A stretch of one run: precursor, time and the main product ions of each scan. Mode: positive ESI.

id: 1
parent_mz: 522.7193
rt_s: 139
peakList:
  59.0625: 18
  88.1114: 12
  104.1057: 28
  125.0007: 12
  147.1207: 7
  184.0724: 100
  235.1468: 9
  339.2864: 8
  341.3107: 11
  344.2622: 8
  392.3592: 8
  451.4075: 30
  469.3944: 26
  469.4131: 9
  487.4150: 29
  504.3239: 9
  504.3349: 16
  504.3543: 9
  504.3962: 63
  504.4215: 31
  505.4267: 43
  506.3643: 64

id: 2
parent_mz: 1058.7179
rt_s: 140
peakList:
  184.0724: 1
  487.2772: 1
  506.3621: 1
  524.3707: 14
  525.3745: 2
  526.3713: 1
  527.3806: 1
  538.3873: 1
  546.3528: 9
  547.3516: 1
  627.4720: 1
  797.0367: 1
  1047.7360: 49
  1048.7357: 5
  1055.3207: 1
  1058.7201: 100

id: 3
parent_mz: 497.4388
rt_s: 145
peakList:
  89.0610: 19
  90.0647: 4
  133.0862: 28
  134.0894: 9
  177.1126: 14
  178.1159: 6
  184.0742: 3
  195.1238: 3
  196.1257: 2
  221.1385: 1
  239.1498: 4
  240.1542: 2
  283.1755: 100
  284.1792: 90
  461.3971: 1
  480.3975: 55

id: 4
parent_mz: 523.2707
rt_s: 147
peakList:
  59.0624: 12
  88.1126: 7
  89.1141: 2
  184.0719: 5
  185.0753: 2
  235.1497: 4
  243.2094: 2
  279.2358: 2
  345.2718: 2
  371.3082: 2
  403.2117: 57
  463.1366: 3
  463.2211: 8
  463.2744: 3
  463.3215: 3
  469.4057: 8
  487.4165: 10
  505.4237: 39
  506.2364: 2
  506.2570: 3
  506.3405: 5
  523.2739: 100

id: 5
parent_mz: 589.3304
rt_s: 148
peakList:
  59.0633: 13
  219.1739: 1
  370.1760: 1
  371.1797: 1
  526.2885: 1
  531.2715: 1
  589.3291: 100

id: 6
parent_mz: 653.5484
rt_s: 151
peakList:
  59.0626: 7
  59.0793: 1
  88.1133: 1
  123.0922: 4
  184.0766: 4
  185.0791: 1
  219.1736: 1
  322.2198: 1
  371.2253: 3
  525.1503: 1
  525.1810: 4
  525.1979: 1
  581.1948: 1
  581.2405: 27
  591.3960: 1
  593.3497: 4
  593.4686: 1
  600.4644: 1
  617.4142: 1
  636.2776: 2
  637.3052: 64
  653.5449: 100

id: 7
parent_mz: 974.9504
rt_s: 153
peakList:
  525.1851: 2
  581.2454: 13
  582.2397: 1
  583.2476: 1
  637.3046: 100
  638.3074: 16
  639.3133: 5
  640.3190: 3
  654.3307: 19
  655.3255: 3
  656.3391: 2
  657.1818: 1
  657.3296: 2
  659.2868: 76
  660.2921: 9
  966.4445: 3
  966.9576: 1
  974.9575: 71

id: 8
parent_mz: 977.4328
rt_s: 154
peakList:
  638.3129: 1
  659.2881: 100
  659.7841: 1
  660.2905: 11
  938.9583: 1
  977.4364: 74

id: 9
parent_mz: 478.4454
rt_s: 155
peakList:
  88.0733: 2
  88.1131: 81
  306.3251: 2
  371.0991: 1
  391.2488: 1
  415.3539: 2
  418.1796: 2
  418.2054: 2
  418.3635: 2
  425.3535: 1
  442.3583: 1
  443.3569: 1
  461.1651: 1
  461.3182: 3
  478.4458: 100

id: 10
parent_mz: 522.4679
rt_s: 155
peakList:
  88.1140: 35
  102.1290: 4
  104.1077: 8
  121.1006: 1
  184.0724: 43
  279.2188: 5
  339.2762: 5
  392.3482: 3
  392.3691: 4
  393.0866: 5
  469.4186: 4
  486.4067: 4
  487.4241: 13
  504.3395: 32
  504.4077: 11
  505.4309: 26
  522.4737: 100

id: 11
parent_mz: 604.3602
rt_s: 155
peakList:
  59.0671: 1
  74.0982: 8
  88.1137: 1
  119.0812: 1
  119.0891: 2
  133.0671: 2
  263.1099: 1
  321.1931: 1
  322.2116: 3
  324.2698: 3
  397.1982: 1
  484.1572: 1
  531.2823: 13
  546.3460: 2
  569.4143: 1
  569.4440: 1
  587.4559: 5
  604.3546: 100

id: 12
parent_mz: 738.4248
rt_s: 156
peakList:
  60.0841: 1
  100.1133: 1
  101.1089: 1
  102.0918: 1
  102.1289: 33
  525.1788: 1
  581.2390: 5
  637.2990: 14
  736.0642: 1
  738.4218: 100

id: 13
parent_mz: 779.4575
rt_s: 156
peakList:
  143.0801: 1
  143.1173: 13
  143.1546: 100
  581.2473: 2
  637.3015: 2
  654.3532: 1
  659.2881: 3
  659.3028: 2
  660.2863: 1
  719.2907: 8
  735.3365: 1
  738.2275: 4
  738.2737: 3
  761.4621: 2
  762.3747: 2
  762.4030: 1
  779.4581: 22

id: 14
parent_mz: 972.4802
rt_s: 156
peakList:
  525.1807: 3
  581.2418: 18
  582.2465: 3
  637.3035: 100
  638.3104: 19
  654.3318: 38
  655.3350: 6
  972.4800: 24

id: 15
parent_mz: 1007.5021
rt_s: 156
peakList:
  88.1130: 4
  353.3419: 1
  369.3029: 5
  370.3005: 4
  371.2387: 2
  371.3084: 3
  525.1885: 1
  581.2440: 11
  637.3061: 100
  638.3097: 12
  654.3311: 21
  655.3306: 3
  655.3580: 2
  659.2880: 4
  719.2474: 1
  724.4117: 75
  725.3663: 1
  725.4091: 6
  946.4768: 3
  947.4947: 6
  947.5206: 1
  947.5592: 1

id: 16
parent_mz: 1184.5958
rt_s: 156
peakList:
  119.0856: 3
  263.1261: 2
  307.1164: 2
  397.2004: 5
  411.1784: 3
  531.2732: 100
  548.3008: 13
  637.3052: 7
  654.3333: 2
  1184.5966: 43

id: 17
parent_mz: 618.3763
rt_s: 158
peakList:
  88.0780: 1
  88.1131: 34
  119.0860: 1
  337.2350: 1
  338.2392: 1
  339.2530: 2
  340.2544: 2
  397.1998: 1
  531.2748: 6
  618.3760: 100

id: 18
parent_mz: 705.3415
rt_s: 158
peakList:
  69.0467: 11
  184.0732: 2
  219.1702: 1
  642.4595: 1
  644.3099: 2
  644.3344: 1
  645.3197: 14
  660.2711: 1
  663.3383: 1
  675.2565: 1
  687.4069: 1
  705.3379: 100

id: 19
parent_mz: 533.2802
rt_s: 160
peakList:
  119.0855: 22
  120.0892: 12
  121.0919: 2
  133.0632: 5
  134.0671: 3
  135.0743: 1
  235.1478: 2
  263.1299: 1
  264.1308: 3
  265.1380: 2
  280.1268: 1
  307.1133: 1
  308.1299: 1
  309.1279: 2
  315.2262: 1
  398.2042: 4
  399.2071: 5
  412.1878: 2
  413.1877: 4
  473.2121: 1
  474.3042: 3
  533.2816: 100

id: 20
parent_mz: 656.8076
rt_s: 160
peakList:
  337.0168: 2
  338.0242: 2
  339.0320: 2
  393.0951: 3
  471.1159: 2
  525.1839: 7
  526.1833: 3
  527.1879: 10
  528.1950: 5
  581.2403: 25
  582.2456: 11
  583.2473: 37
  584.2488: 30
  616.1758: 3
  637.3044: 71
  638.3071: 13
  639.3119: 98
  640.3148: 100
  648.2816: 4
  654.3008: 1
  654.3326: 13
  656.8104: 29

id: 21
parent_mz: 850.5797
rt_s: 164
peakList:
  119.0850: 5
  133.0647: 2
  263.1267: 3
  303.2904: 2
  307.1197: 1
  320.3175: 2
  397.1983: 7
  411.1820: 5
  531.2726: 100
  548.3001: 11
  659.2866: 1
  790.3634: 1
  832.5687: 1
  850.5800: 21

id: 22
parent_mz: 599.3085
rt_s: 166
peakList:
  69.0480: 15
  119.0848: 18
  133.0659: 5
  263.1288: 5
  397.1943: 7
  411.1834: 8
  531.2762: 81
  539.2679: 4
  539.3577: 4
  546.4852: 4
  564.4986: 5
  581.4539: 10
  581.5167: 4
  597.5586: 3
  599.3055: 100

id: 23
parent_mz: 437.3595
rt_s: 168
peakList:
  88.1104: 1
  95.0934: 1
  149.0231: 1
  150.0215: 1
  181.0278: 2
  240.2367: 1
  256.9518: 1
  256.9713: 1
  377.2117: 2
  396.2495: 1
  402.3229: 1
  402.3390: 1
  419.3564: 5
  420.2294: 1
  420.2601: 13
  420.3066: 1
  437.3607: 100

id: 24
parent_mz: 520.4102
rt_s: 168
peakList:
  102.1294: 3
  167.1065: 3
  184.0767: 5
  205.1609: 3
  223.1727: 8
  239.1595: 14
  240.1627: 7
  251.1975: 3
  279.2325: 10
  304.2333: 3
  331.2572: 2
  343.2672: 3
  355.2744: 3
  369.2809: 3
  383.2817: 2
  391.2802: 3
  467.3910: 14
  485.3922: 5
  485.4146: 2
  502.3350: 3
  503.4074: 60
  520.4083: 100

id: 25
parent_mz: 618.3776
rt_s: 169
peakList:
  88.0772: 1
  88.1134: 50
  119.0864: 1
  337.2365: 1
  338.2357: 1
  339.2497: 1
  340.2552: 1
  397.2040: 1
  531.2753: 4
  618.3776: 100

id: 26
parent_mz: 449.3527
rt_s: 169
peakList:
  59.0638: 100
  88.1136: 9
  293.2433: 7
  348.1847: 11
  366.2068: 11
  366.2522: 15
  414.2972: 12
  414.3540: 16
  431.3345: 20
  431.3433: 8

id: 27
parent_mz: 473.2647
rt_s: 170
peakList:
  59.0623: 15
  88.1156: 3
  161.0987: 2
  309.0385: 2
  375.3185: 2
  413.2386: 3
  413.2697: 8
  455.2978: 3
  473.2644: 100

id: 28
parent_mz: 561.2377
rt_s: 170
peakList:
  377.3501: 1
  543.4738: 3
  561.2355: 100

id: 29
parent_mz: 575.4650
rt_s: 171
peakList:
  88.1130: 1
  119.0885: 1
  279.1147: 2
  279.2323: 1
  321.0306: 3
  335.1821: 4
  377.0921: 8
  389.3401: 2
  403.3584: 5
  433.1520: 30
  433.3278: 2
  433.3396: 2
  441.3688: 2
  447.3477: 5
  461.3560: 5
  475.3725: 1
  515.3428: 2
  521.4276: 2
  531.2656: 1
  539.4434: 7
  557.4518: 31
  575.4648: 100

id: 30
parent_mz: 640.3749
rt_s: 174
peakList:
  100.1134: 1
  101.1100: 1
  102.1286: 22
  109.0773: 1
  250.1830: 1
  539.2485: 1
  541.3434: 1
  543.0601: 1
  587.4744: 1
  605.4744: 1
  605.5208: 2
  623.5204: 1
  640.3758: 100

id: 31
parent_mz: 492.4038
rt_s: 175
peakList:
  60.0852: 4
  88.1136: 10
  102.1278: 100
  251.0457: 18
  307.1062: 28
  320.3315: 14
  338.3386: 15
  363.1738: 73
  397.0863: 8
  399.0614: 6
  418.3049: 14
  419.2340: 52
  439.3430: 5
  457.1763: 4
  457.3525: 17
  474.3252: 10
  474.4536: 4
  475.1856: 9
  475.2941: 69
  475.3510: 7
  475.3840: 10
  492.4064: 59

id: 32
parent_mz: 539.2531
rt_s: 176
peakList:
  88.1129: 2
  107.0506: 2
  119.0868: 2
  131.0848: 4
  141.0701: 2
  144.0583: 2
  159.0793: 19
  175.0148: 7
  223.1660: 2
  231.0792: 7
  253.1184: 2
  279.2293: 2
  357.0632: 3
  373.0935: 2
  379.2783: 1
  405.2216: 1
  479.2207: 4
  483.1972: 14
  486.4075: 2
  504.4137: 13
  522.4248: 34
  539.2568: 100

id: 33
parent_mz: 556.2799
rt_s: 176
peakList:
  133.0867: 3
  159.0815: 16
  175.0152: 4
  223.0622: 6
  225.0587: 6
  231.0783: 7
  266.9995: 5
  268.9962: 6
  281.0481: 5
  282.0558: 3
  283.0508: 6
  355.0692: 10
  356.0754: 4
  357.0692: 23
  371.0968: 12
  371.2299: 13
  372.1062: 8
  373.1004: 36
  483.1883: 12
  521.1498: 4
  539.1441: 5
  539.2560: 100

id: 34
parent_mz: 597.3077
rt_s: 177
peakList:
  137.0591: 12
  219.1713: 7
  269.1377: 7
  279.2289: 6
  281.2482: 42
  299.2602: 11
  317.2667: 20
  319.2286: 11
  403.3542: 13
  404.3589: 50
  418.3632: 6
  455.1323: 68
  526.4767: 9
  537.2773: 47
  543.4783: 8
  544.3697: 14
  544.4839: 26
  561.4846: 20
  562.4890: 100
  579.4970: 35
  580.4988: 24
  595.5415: 8

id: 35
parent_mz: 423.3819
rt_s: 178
peakList:
  88.1117: 6
  111.1123: 11
  123.1154: 6
  139.1150: 3
  161.1317: 3
  177.1745: 4
  179.1375: 11
  179.1787: 14
  196.1281: 15
  214.9900: 12
  322.1946: 29
  324.3248: 19
  336.3230: 15
  405.3687: 92
  406.3304: 16
  406.3532: 5
  423.3784: 100

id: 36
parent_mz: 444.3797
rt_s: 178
peakList:
  59.0632: 36
  88.1149: 3
  102.1288: 2
  133.0985: 2
  149.1309: 2
  165.0894: 2
  284.2617: 2
  315.1737: 3
  324.2332: 3
  363.3620: 3
  371.1826: 3
  381.3727: 8
  390.3785: 2
  391.3490: 2
  408.3920: 9
  409.3561: 3
  409.3726: 5
  426.3980: 3
  427.2266: 2
  427.3069: 12
  427.3782: 3
  444.3785: 100

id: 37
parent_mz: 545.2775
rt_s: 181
peakList:
  119.0857: 2
  131.0276: 1
  144.9464: 1
  165.0316: 4
  183.0414: 16
  229.0025: 29
  273.1764: 1
  273.1916: 1
  295.2222: 4
  321.2425: 3
  361.1058: 2
  379.1060: 10
  433.7785: 1
  435.1690: 100
  527.3970: 4
  545.2799: 48

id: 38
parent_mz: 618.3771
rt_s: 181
peakList:
  88.0762: 1
  88.1130: 47
  119.0851: 1
  184.0684: 1
  337.2343: 2
  338.2425: 2
  531.2726: 5
  616.4615: 1
  618.3792: 100

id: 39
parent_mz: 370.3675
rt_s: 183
peakList:
  59.0612: 1
  88.1134: 100
  109.0980: 2
  151.1459: 2
  165.0791: 2
  191.1960: 2
  193.1913: 2
  197.1274: 1
  208.1741: 2
  233.2235: 1
  249.2549: 1
  269.1314: 1
  283.1808: 2
  310.0922: 1
  324.3298: 2
  325.3147: 2
  325.3325: 13
  329.2433: 8
  335.2899: 4
  353.3389: 13

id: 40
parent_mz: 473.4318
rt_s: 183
peakList:
  59.0624: 62
  88.1120: 59
  219.1720: 11
  220.1818: 13
  413.2611: 100
  413.3480: 4
  414.2746: 20
  420.3793: 18
  438.4162: 4
  455.3364: 4
  473.4364: 50

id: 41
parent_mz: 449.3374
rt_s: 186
peakList:
  59.0628: 56
  104.9935: 7
  143.1513: 1
  147.0154: 1
  164.9332: 1
  307.2505: 3
  315.2259: 4
  329.2186: 1
  329.2333: 2
  366.1879: 1
  367.2818: 100
  389.2569: 37
  405.2649: 3
  407.2606: 2
  408.1996: 3
  408.2811: 1
  411.2666: 1
  413.3273: 1
  414.3339: 10
  431.3504: 3
  431.3924: 6
  432.3512: 5

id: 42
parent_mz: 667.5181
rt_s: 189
peakList:
  309.2094: 16
  323.2252: 26
  341.2351: 1
  383.2473: 5
  607.4943: 27
  625.5037: 1
  649.5170: 1
  667.5174: 100

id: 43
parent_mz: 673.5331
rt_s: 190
peakList:
  315.2250: 1
  329.2425: 100
  367.2828: 17
  389.2628: 5
  613.4985: 4
  673.5331: 64

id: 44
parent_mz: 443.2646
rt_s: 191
peakList:
  309.2090: 21
  323.2259: 100
  341.2346: 2
  383.2465: 20

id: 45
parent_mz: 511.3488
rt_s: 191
peakList:
  59.0631: 20
  167.0654: 1
  184.0771: 1
  323.2159: 1
  331.2210: 2
  368.2887: 2
  415.2628: 1
  451.3024: 2
  455.1404: 6
  493.3499: 1
  493.4386: 1
  494.4186: 3
  511.3524: 100

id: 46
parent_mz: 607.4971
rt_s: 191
peakList:
  165.0923: 1
  323.2252: 97
  341.2388: 2
  367.2732: 2
  431.3943: 1
  554.4516: 2
  572.4672: 1
  590.4871: 3
  607.4935: 100

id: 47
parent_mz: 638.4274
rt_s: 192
peakList:
  59.0631: 16
  293.2141: 1
  453.1182: 1
  509.1702: 1
  518.3457: 1
  526.1766: 2
  581.2623: 1
  582.2390: 4
  585.4689: 1
  603.5043: 2
  620.5504: 1
  621.3117: 10
  636.3999: 1
  638.4221: 100

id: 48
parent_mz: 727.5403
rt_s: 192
peakList:
  309.2087: 13
  323.2238: 17
  383.2487: 8
  443.2658: 17
  607.4963: 21
  667.5179: 100
  727.5406: 8

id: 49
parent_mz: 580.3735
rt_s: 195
peakList:
  88.1134: 8
  113.0980: 5
  184.0743: 5
  219.1743: 100
  298.3127: 4
  446.3203: 4
  451.3561: 8
  509.4329: 6
  517.4255: 4
  520.3260: 7
  520.3564: 5
  524.3651: 4
  526.4553: 4
  527.4670: 13
  539.2130: 5
  544.4838: 13
  545.3993: 4
  545.4702: 42
  562.4900: 59
  563.2869: 5
  563.4658: 17
  563.4921: 9

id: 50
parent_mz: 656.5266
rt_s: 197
peakList:
  88.1137: 1
  133.0857: 1
  354.1921: 1
  355.1950: 1
  527.2027: 1
  582.2804: 2
  583.2789: 8
  596.4130: 1
  638.3312: 2
  639.3275: 100
  639.5039: 9
  656.5309: 74

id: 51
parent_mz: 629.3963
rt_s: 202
peakList:
  59.0637: 7
  239.0939: 4
  239.1539: 7
  413.2636: 43
  414.2690: 14
  452.3629: 5
  453.3766: 25
  530.2579: 22
  567.2029: 22
  569.2755: 22
  569.3058: 11
  569.3767: 73
  569.4044: 56
  576.4913: 11
  588.2194: 100
  588.2451: 39
  594.5110: 6
  597.4391: 42
  597.4553: 6

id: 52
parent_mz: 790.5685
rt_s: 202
peakList:
  177.0913: 11
  184.0733: 65
  772.5483: 100

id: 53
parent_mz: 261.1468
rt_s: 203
peakList:
  54.9913: 6
  98.9772: 100
  99.9802: 30
  140.0013: 31
  141.0068: 32
  158.9998: 16
  159.0273: 21
  160.0006: 18
  160.0363: 26
  201.0662: 48

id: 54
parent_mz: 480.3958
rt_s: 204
peakList:
  55.0572: 1
  88.0757: 2
  88.1135: 73
  89.1171: 27
  90.0943: 1
  90.1219: 3
  239.1469: 1
  372.9625: 2
  414.2835: 1
  420.1909: 1
  445.3729: 2
  463.3807: 14
  478.8953: 1
  480.3949: 100

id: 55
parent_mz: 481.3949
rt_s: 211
peakList:
  57.0713: 3
  59.0656: 5
  88.1132: 58
  89.0570: 2
  89.1165: 30
  123.1201: 1
  133.0851: 7
  134.0886: 3
  149.1299: 1
  240.1589: 2
  314.3088: 3
  377.2346: 4
  413.2611: 18
  413.2813: 3
  419.2753: 2
  421.1791: 10
  445.4023: 6
  446.3715: 6
  446.4013: 5
  463.3511: 2
  463.4152: 11
  464.4027: 100

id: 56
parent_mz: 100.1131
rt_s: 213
peakList:
  53.0041: 1
  53.0411: 3
  55.0568: 100
  58.0345: 1
  58.0651: 1
  59.0664: 1
  83.0871: 88
  100.1137: 90

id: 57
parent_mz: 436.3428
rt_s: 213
peakList:
  57.0705: 1
  71.0886: 3
  85.0991: 1
  88.1123: 2
  89.0610: 1
  102.1281: 1
  113.1315: 4
  133.0936: 2
  149.0235: 58
  167.0297: 11
  195.1233: 4
  223.1561: 3
  261.1513: 4
  279.1591: 9
  391.2817: 60
  401.3261: 2
  401.3459: 2
  418.3231: 2
  419.3181: 5
  419.3661: 6
  419.3824: 14
  436.3405: 100

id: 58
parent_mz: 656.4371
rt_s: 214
peakList:
  88.1133: 11
  266.1054: 1
  266.1561: 2
  266.1715: 7
  281.0222: 2
  527.1821: 6
  582.2401: 2
  583.2271: 8
  583.2510: 9
  596.4060: 9
  639.3091: 36
  639.3421: 2
  639.4361: 1
  656.4335: 100

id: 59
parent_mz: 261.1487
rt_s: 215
peakList:
  88.1143: 3
  98.9755: 100
  99.9777: 33
  139.9978: 35
  141.0048: 14
  158.9947: 25
  159.0336: 13
  159.0461: 13
  160.0054: 61
  160.0396: 34
  200.0315: 19
  201.0649: 24
  219.0947: 15
  220.0605: 20
  244.1476: 21

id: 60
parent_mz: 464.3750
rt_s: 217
peakList:
  74.0983: 15
  83.0527: 1
  88.1137: 2
  165.0912: 30
  181.0265: 8
  267.2649: 2
  423.3261: 4
  429.3730: 24
  447.2851: 100
  447.3833: 1
  464.3732: 25

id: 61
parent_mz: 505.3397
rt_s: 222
peakList:
  59.0638: 21
  88.1138: 1
  119.0834: 2
  134.0695: 1
  149.0243: 2
  165.0939: 2
  338.2253: 3
  392.3033: 2
  422.2647: 1
  447.3801: 5
  469.4092: 3
  487.3563: 1
  503.5191: 3
  505.3351: 100

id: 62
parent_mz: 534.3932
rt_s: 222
peakList:
  87.0626: 1
  88.1135: 33
  100.1124: 1
  102.1313: 1
  143.1165: 2
  143.1554: 4
  144.1533: 2
  144.1626: 2
  249.0224: 1
  397.0310: 3
  397.0502: 4
  418.3757: 2
  427.0929: 2
  439.1253: 7
  474.2685: 1
  499.2148: 2
  517.2352: 5
  534.3876: 100

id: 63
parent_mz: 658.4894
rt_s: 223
peakList:
  133.0645: 2
  133.0837: 1
  177.0898: 21
  268.1874: 1
  459.2564: 3
  473.2615: 1
  595.4214: 1
  598.3145: 1
  598.3895: 1
  598.4187: 4
  622.4608: 1
  640.4099: 1
  641.3939: 1
  658.4874: 100

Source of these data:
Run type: pooled QC
Method: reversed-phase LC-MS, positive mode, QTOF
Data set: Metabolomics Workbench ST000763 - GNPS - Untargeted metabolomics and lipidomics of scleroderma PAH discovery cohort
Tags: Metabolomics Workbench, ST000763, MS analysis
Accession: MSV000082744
